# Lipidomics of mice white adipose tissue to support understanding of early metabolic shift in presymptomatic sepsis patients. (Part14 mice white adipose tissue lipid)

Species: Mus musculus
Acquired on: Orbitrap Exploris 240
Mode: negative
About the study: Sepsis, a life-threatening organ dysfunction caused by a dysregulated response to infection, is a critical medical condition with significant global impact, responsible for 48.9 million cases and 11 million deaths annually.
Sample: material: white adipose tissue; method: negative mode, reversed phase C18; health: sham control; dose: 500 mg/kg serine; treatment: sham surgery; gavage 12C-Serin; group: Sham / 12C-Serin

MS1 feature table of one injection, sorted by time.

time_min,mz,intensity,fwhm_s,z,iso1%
1.81,478.092,7.2e4,3,-,-
1.81,489.086,6.6e4,4,-,-
1.81,464.003,6.3e4,3,-,-
1.81,479.973,6.3e4,3,-,-
1.82,221.842,4.6e5,34,-,-
1.82,440.027,1.4e5,4,1,42
1.82,440.119,1.3e5,4,1,24
1.82,487.125,1.3e5,3,-,-
1.82,606.038,1.1e5,8,-,-
1.82,597.010,1.1e5,6,-,-
1.82,512.166,8.5e4,64,-,-
1.82,476.096,6.6e4,3,-,-
1.82,299.866,6.5e4,7,-,-
1.83,581.994,3.1e5,5,1,46
1.83,563.069,3.0e5,4,1,41
1.83,217.866,2.7e5,33,-,-
1.83,209.834,1.7e5,32,-,-
1.83,592.022,1.5e5,5,1,44
1.83,626.002,1.4e5,5,1,49
1.83,571.965,1.1e5,6,1,51
1.83,494.106,7.3e4,31,-,-
1.83,359.973,6.1e4,11,-,-
1.85,607.077,1.1e5,5,1,47
1.86,636.031,9.1e4,5,-,-
1.87,229.920,2.3e5,32,-,-
1.87,225.897,2.0e5,34,-,-
1.87,241.946,6.0e4,31,-,-
1.88,448.087,4.7e5,3,1,21
1.88,442.052,3.3e5,4,1,21
1.88,406.145,2.0e5,3,1,33
1.88,299.026,1.5e5,3,-,-
1.88,439.191,1.5e5,3,-,-
1.88,489.174,1.4e5,3,1,28
1.88,447.063,1.2e5,4,1,42
1.88,377.142,1.2e5,3,1,38
1.88,462.139,1.2e5,3,-,-
1.88,277.217,1.1e5,3,1,19
1.88,500.067,9.2e4,3,-,-
1.88,227.894,8.3e4,65,-,-
1.88,396.116,8.2e4,3,-,-
